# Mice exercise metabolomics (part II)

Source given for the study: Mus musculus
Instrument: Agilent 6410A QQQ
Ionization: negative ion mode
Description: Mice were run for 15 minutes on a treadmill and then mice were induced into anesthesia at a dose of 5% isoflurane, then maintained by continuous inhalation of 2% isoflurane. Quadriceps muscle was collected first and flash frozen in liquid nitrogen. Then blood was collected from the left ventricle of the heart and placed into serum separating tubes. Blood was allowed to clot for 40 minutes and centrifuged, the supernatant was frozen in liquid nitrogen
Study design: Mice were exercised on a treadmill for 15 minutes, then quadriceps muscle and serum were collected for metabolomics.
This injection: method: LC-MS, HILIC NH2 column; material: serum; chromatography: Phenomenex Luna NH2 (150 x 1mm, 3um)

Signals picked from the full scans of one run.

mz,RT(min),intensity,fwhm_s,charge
198.956,23.24,1.3e3,72,-
160.847,23.24,1.3e3,10,-
441.873,23.24,7.8e2,53,-
456.837,23.24,7.0e2,7,-
366.889,23.26,1.4e3,21,-
283.268,23.26,1.4e3,34,-
194.908,23.26,1.0e3,7,-
370.873,23.26,9.0e2,14,-
297.827,23.27,1.2e3,10,-
366.894,23.27,1.2e3,7,-
290.908,23.44,8.3e2,16,-
441.877,23.44,7.1e2,13,-
191.023,23.46,1.3e3,21,-
255.826,23.46,1.2e3,51,-
115.079,23.46,9.8e2,6,-
352.864,23.46,9.3e2,6,-
354.959,23.46,8.8e2,6,-
350.859,23.46,8.7e2,8,-
219.847,23.46,7.4e2,19,-
249.040,23.47,1.3e3,25,-
414.878,23.47,1.2e3,9,-
456.833,23.47,1.1e3,21,-
221.846,23.47,7.3e2,15,-
535.806,23.47,6.6e2,7,-
155.950,23.49,1.4e3,22,-
276.936,23.49,1.3e3,4,-
313.912,23.51,1.6e3,17,-
366.889,23.51,1.6e3,21,-
208.074,23.51,9.8e2,29,-
311.913,23.52,1.8e3,30,-
370.872,23.52,9.4e2,15,-
372.972,23.52,8.2e2,7,-
230.920,23.54,9.8e2,49,-
116.965,23.54,9.1e2,8,-
352.859,23.56,1.2e3,20,-
487.284,23.56,8.4e2,94,-
500.840,23.56,7.8e2,27,-
195.034,23.56,7.6e2,6,-
297.824,23.57,1.2e3,24,-
299.825,23.57,9.0e2,8,-
332.916,23.59,1.8e3,10,-
372.974,23.59,9.0e2,45,-
196.908,23.61,1.3e3,20,-
257.821,23.62,1.1e3,40,-
171.142,23.62,7.0e2,27,-
283.268,23.64,1.3e3,40,-
473.845,23.64,8.8e2,18,-
519.852,23.64,6.8e2,30,-
325.022,23.64,6.7e2,20,-
395.870,23.66,1.1e3,29,-
517.856,23.66,7.2e2,39,-
310.904,23.67,2.1e3,18,-
332.920,23.67,1.5e3,11,-
318.890,23.67,1.1e3,13,-
487.286,23.67,8.2e2,29,-
248.975,23.69,1.1e3,23,-
194.909,23.69,9.9e2,17,-
293.897,23.69,7.9e2,25,-
297.828,23.71,1.3e3,15,-
199.002,23.71,1.0e3,25,-
259.925,23.72,1.9e3,56,-
209.072,23.72,7.3e2,5,-
211.936,23.74,8.1e2,18,-
177.044,23.74,6.8e2,16,-
503.280,23.76,9.9e2,23,-
186.977,23.76,9.3e2,43,-
441.878,23.76,8.3e2,14,-
354.958,23.77,9.2e2,19,-
806.990,23.77,9.0e2,181,-
335.908,23.79,2.0e3,8,-
289.913,23.79,1.2e3,29,-
299.826,23.79,9.5e2,8,-
352.864,23.79,9.3e2,12,-
198.957,23.82,1.3e3,36,-
194.908,23.82,9.5e2,5,-
370.868,23.82,9.4e2,7,-
314.913,23.84,2.0e3,11,-
219.847,23.84,7.3e2,7,-
197.811,23.86,1.8e3,33,-
268.907,23.86,7.7e2,27,-
272.890,23.87,1.6e3,12,-
331.922,23.89,1.3e3,52,-
578.819,23.89,9.9e2,185,-
329.929,23.89,8.8e2,16,-
414.882,23.91,1.2e3,24,-
318.889,23.91,1.0e3,66,-
398.865,23.92,1.1e3,40,-
199.003,23.92,9.6e2,16,-
765.106,23.92,7.4e2,16,-
397.868,23.94,1.6e3,196,-
395.874,23.94,9.7e2,17,-
156.950,23.96,1.2e3,52,-
442.873,23.96,9.6e2,21,-
193.057,23.96,8.2e2,48,-
212.934,23.96,7.4e2,16,-
174.062,23.96,6.6e2,34,-
276.934,23.97,1.5e3,9,-
274.884,23.97,1.3e3,59,-
157.126,23.97,1.2e3,128,-
272.886,23.99,1.9e3,59,-
260.924,23.99,1.4e3,62,-
257.826,24.01,1.0e3,10,-
195.811,24.02,1.2e3,11,-
765.094,24.02,1.1e3,7,2
366.894,24.04,1.4e3,24,-
380.909,24.04,1.2e3,55,-
372.976,24.04,9.6e2,24,-
350.862,24.04,7.5e2,8,-
219.849,24.04,7.0e2,43,-
171.145,24.04,6.8e2,18,-
257.929,24.06,2.3e3,18,-
196.908,24.06,1.3e3,21,-
534.808,24.07,1.2e3,14,-
208.072,24.07,7.8e2,12,-
370.868,24.09,9.7e2,7,-
208.075,24.11,1.0e3,21,-
115.081,24.11,7.8e2,17,-
193.061,24.11,7.5e2,23,-
261.060,24.12,1.2e3,56,-
285.102,24.12,1.0e3,23,-
338.899,24.14,1.8e3,100,-
160.845,24.14,1.4e3,82,-
390.885,24.14,7.0e2,13,-
365.892,24.14,6.8e2,16,-
412.827,24.16,9.2e2,96,-
198.960,24.17,1.4e3,17,-
268.905,24.17,7.9e2,36,-
194.942,24.19,8.1e2,9,-
294.895,24.19,7.7e2,15,-
325.021,24.19,7.0e2,9,-
197.813,24.21,1.6e3,20,-
352.863,24.24,1.0e3,6,-
500.840,24.24,8.5e2,150,-
414.881,24.26,1.2e3,25,1
283.270,24.26,1.1e3,8,-
332.919,24.27,1.8e3,89,-
299.823,24.27,1.0e3,57,-
290.908,24.29,8.6e2,31,-
316.894,24.29,6.8e2,6,-
230.919,24.31,1.0e3,55,-
143.110,24.31,8.1e2,33,-
552.819,24.31,6.8e2,52,-
192.070,24.31,6.7e2,20,-
199.001,24.32,1.3e3,25,-
395.870,24.32,1.2e3,26,-
198.956,24.32,1.0e3,8,-
199.808,24.32,9.1e2,34,-
211.935,24.32,7.8e2,42,-
152.941,24.32,7.2e2,29,-
314.906,24.34,2.2e3,7,-
249.042,24.34,1.5e3,74,-
294.892,24.34,7.9e2,16,-
195.814,24.36,1.6e3,73,-
315.906,24.39,6.6e2,5,-
197.810,24.41,1.6e3,14,-
476.843,24.41,9.5e2,85,-
173.080,24.42,6.6e2,32,-
276.934,24.44,1.5e3,25,-
260.921,24.44,1.1e3,5,-
350.860,24.44,7.6e2,16,-
503.277,24.44,7.0e2,31,-
473.849,24.46,1.0e3,43,-
261.063,24.46,9.8e2,12,-
214.918,24.47,1.9e3,82,-
441.876,24.47,7.9e2,35,-
519.852,24.47,6.7e2,77,-
325.018,24.47,6.7e2,14,-
194.910,24.49,1.2e3,21,-
209.938,24.51,1.8e3,81,-
354.957,24.51,1.2e3,45,-
289.911,24.51,1.0e3,28,-
313.911,24.54,1.6e3,50,-
197.813,24.54,1.3e3,6,-
261.059,24.54,1.3e3,17,-
155.950,24.56,1.7e3,58,-
285.103,24.56,9.8e2,30,-
230.922,24.56,8.9e2,18,-
1040.037,24.57,1.1e3,180,-
196.909,24.59,1.4e3,24,-
290.910,24.59,8.7e2,13,-
260.922,24.61,1.4e3,18,-
475.846,24.61,1.1e3,88,-
456.834,24.61,1.1e3,141,-
440.875,24.62,2.1e3,191,-
272.887,24.62,1.7e3,43,-
293.892,24.62,1.1e3,19,-
705.994,24.62,7.3e2,64,-
283.267,24.64,1.2e3,37,-
199.005,24.64,1.2e3,34,-
372.973,24.64,8.2e2,27,-
137.939,24.64,7.6e2,14,-
311.913,24.66,1.7e3,20,-
521.985,24.66,9.4e2,22,-
276.937,24.67,1.4e3,21,-
191.023,24.67,1.2e3,102,-
274.886,24.69,1.2e3,21,-
143.111,24.69,1.1e3,15,-
116.965,24.71,8.5e2,36,-
257.823,24.71,8.5e2,14,-
174.063,24.71,7.1e2,39,-
211.938,24.72,7.1e2,10,-
209.068,24.74,9.3e2,14,-
365.889,24.74,9.2e2,29,-
601.951,24.76,1.5e3,16,-
214.920,24.76,1.4e3,10,-
379.911,24.77,6.8e2,17,-
354.962,24.81,9.9e2,9,-
219.852,24.81,8.4e2,8,-
432.937,24.81,6.5e2,10,-
442.871,24.82,9.9e2,47,-
255.829,24.82,7.9e2,10,-
299.825,24.82,7.5e2,10,-
195.817,24.84,1.5e3,7,-
156.949,24.84,1.4e3,39,-
193.058,24.84,9.6e2,25,-
198.957,24.86,1.2e3,41,-
171.142,24.86,6.8e2,22,-
329.927,24.87,1.1e3,88,-
352.863,24.87,1.0e3,18,-
880.022,24.87,9.6e2,78,-
186.980,24.87,8.2e2,12,-
176.047,24.89,1.3e3,12,-
380.908,24.89,1.3e3,81,-
395.871,24.89,1.2e3,84,-
162.842,24.89,1.2e3,31,-
59.016,24.89,7.1e2,14,-
397.872,24.92,1.3e3,8,-
194.910,24.92,1.1e3,12,-
390.883,24.92,7.2e2,43,-
293.893,24.96,9.0e2,32,-
193.055,24.96,7.2e2,11,-
195.812,24.97,1.3e3,11,-
257.822,24.99,8.2e2,18,-
290.908,24.99,8.1e2,11,-
294.891,24.99,7.8e2,21,-
195.817,25.01,1.3e3,23,-
414.879,25.01,1.2e3,41,-
354.958,25.01,1.1e3,48,-
157.124,25.02,1.2e3,10,-
325.018,25.02,7.1e2,11,-
311.917,25.04,1.6e3,8,-
156.947,25.04,1.2e3,6,-
503.283,25.04,8.1e2,16,-
171.141,25.04,7.7e2,11,-
350.859,25.04,6.5e2,12,-
193.059,25.06,9.4e2,13,-
209.937,25.07,1.6e3,20,-
199.002,25.07,1.3e3,22,-
331.922,25.07,1.2e3,75,-
160.846,25.07,1.1e3,14,-
476.844,25.07,7.8e2,25,-
211.935,25.07,7.5e2,17,-
982.998,25.09,1.5e3,213,-
289.913,25.09,9.9e2,35,-
194.938,25.09,6.7e2,8,-
311.912,25.12,1.9e3,90,-
370.872,25.12,1.1e3,160,-
294.895,25.12,8.3e2,16,-
297.827,25.14,1.5e3,81,-
198.959,25.14,1.1e3,5,-
487.287,25.16,7.6e2,24,-
442.870,25.17,1.1e3,9,-
299.821,25.17,9.5e2,15,-
59.017,25.17,6.7e2,29,-
331.925,25.19,1.2e3,16,-
257.826,25.19,9.4e2,12,-
289.917,25.19,8.3e2,8,-
194.941,25.21,1.1e3,15,-
115.080,25.21,1.0e3,66,-
230.916,25.21,8.5e2,6,-
517.855,25.21,6.6e2,14,-
338.904,25.22,1.6e3,8,-
318.887,25.22,7.9e2,11,-
313.917,25.26,1.4e3,8,-
249.043,25.26,1.3e3,17,-
297.830,25.26,1.3e3,18,-
156.950,25.26,1.2e3,29,-
257.822,25.27,1.1e3,12,-
156.948,25.27,9.3e2,12,-
285.105,25.27,9.3e2,19,-
208.074,25.29,1.1e3,61,-
198.958,25.29,1.0e3,8,-
230.919,25.29,9.5e2,16,-
214.918,25.31,2.1e3,28,-
439.878,25.31,1.0e3,117,-
208.079,25.31,9.7e2,10,-
174.062,25.32,1.0e3,66,-
152.942,25.32,7.4e2,57,-
221.846,25.32,7.1e2,30,-
283.268,25.34,1.4e3,76,-
285.099,25.34,9.3e2,8,-
186.979,25.34,8.0e2,22,-
171.141,25.34,6.9e2,6,-
311.916,25.36,1.6e3,14,-
299.822,25.36,1.0e3,7,-
230.924,25.36,8.2e2,8,-
318.894,25.36,7.2e2,15,-
519.852,25.37,6.9e2,46,-
352.861,25.39,1.1e3,45,-
193.058,25.39,8.3e2,15,-
195.040,25.39,7.1e2,8,-
297.825,25.41,1.1e3,22,-
199.810,25.41,9.8e2,34,-
352.865,25.41,8.5e2,7,-
473.848,25.42,7.4e2,15,-
475.844,25.44,9.6e2,58,-
414.884,25.46,1.2e3,9,-
325.021,25.46,9.3e2,21,-
143.112,25.46,9.1e2,49,-
272.887,25.49,1.8e3,38,-
299.825,25.49,1.0e3,20,-
290.912,25.49,7.0e2,11,-
198.958,25.51,1.1e3,16,-
137.940,25.51,6.6e2,17,-
332.918,25.52,1.8e3,51,-
274.885,25.52,1.5e3,85,-
260.924,25.52,1.3e3,37,-
211.935,25.52,9.0e2,37,-
412.826,25.52,7.6e2,22,-
293.894,25.52,6.7e2,7,-
552.822,25.52,6.6e2,72,-
294.896,25.54,8.6e2,5,-
398.869,25.56,9.9e2,11,-
350.866,25.56,7.0e2,44,-
398.866,25.57,1.3e3,128,-
248.048,25.57,6.6e2,20,-
414.878,25.59,1.2e3,10,-
199.808,25.59,1.0e3,19,-
261.061,25.59,9.3e2,12,-
186.977,25.59,9.0e2,19,-
335.904,25.61,2.2e3,16,-
173.083,25.61,6.8e2,24,-
177.040,25.61,6.5e2,7,-
259.925,25.62,2.0e3,60,-
318.892,25.62,9.0e2,39,-
255.825,25.64,1.0e3,68,-
350.858,25.64,7.2e2,8,-
372.969,25.64,7.1e2,15,-
173.080,25.64,6.7e2,19,-
196.907,25.66,1.6e3,50,-
160.846,25.66,1.5e3,74,-
518.852,25.66,1.4e3,189,-
198.960,25.66,1.2e3,23,-
313.910,25.67,1.7e3,15,-
475.843,25.67,8.3e2,19,-
268.905,25.67,7.6e2,46,-
209.072,25.69,7.6e2,44,-
366.891,25.72,1.5e3,68,-
261.059,25.72,1.3e3,29,-
194.937,25.72,6.9e2,16,-
248.975,25.74,1.4e3,108,-
219.849,25.74,9.1e2,48,-
259.820,25.74,7.0e2,16,-
414.879,25.76,1.2e3,39,-
230.916,25.76,8.0e2,6,-
441.876,25.76,7.9e2,28,-
380.909,25.77,1.2e3,47,-
331.923,25.77,1.1e3,33,-
293.891,25.77,7.9e2,6,-
705.994,25.79,8.4e2,76,-
534.812,25.82,1.5e3,161,-
276.937,25.82,1.5e3,59,-
299.821,25.82,1.1e3,19,-
191.026,25.82,9.5e2,9,-
354.960,25.82,7.5e2,7,-
365.889,25.82,7.4e2,21,-
294.891,25.84,8.2e2,16,-
155.949,25.86,1.5e3,14,-
285.103,25.86,9.3e2,24,-
299.824,25.86,8.7e2,19,-
290.911,25.86,8.1e2,11,-
193.059,25.87,9.1e2,17,-
157.128,25.89,1.3e3,34,-
297.827,25.89,1.3e3,15,-
412.829,25.89,8.3e2,30,-
473.848,25.91,7.6e2,20,-
211.931,25.91,7.0e2,17,-
260.924,25.92,1.3e3,42,-
160.848,25.92,1.3e3,6,-
475.847,25.92,1.1e3,18,-
259.928,25.94,1.7e3,6,-
352.859,25.94,1.0e3,42,-
997.014,25.94,8.7e2,115,-
59.019,25.94,8.3e2,44,-
259.925,25.96,1.8e3,13,-
257.822,25.96,1.1e3,36,-
297.825,25.97,1.3e3,8,-
116.965,25.97,9.5e2,24,-
500.845,25.99,7.0e2,19,-
211.939,25.99,6.6e2,9,-
338.901,26.02,1.8e3,98,-
350.861,26.02,7.2e2,7,-
395.868,26.04,1.2e3,11,-
194.942,26.04,8.6e2,12,-
442.872,26.06,1.2e3,51,-
209.068,26.06,7.5e2,17,-
476.844,26.06,7.3e2,63,-
315.908,26.06,7.2e2,25,-
253.024,26.09,8.2e2,8,-
535.812,26.09,7.5e2,33,-
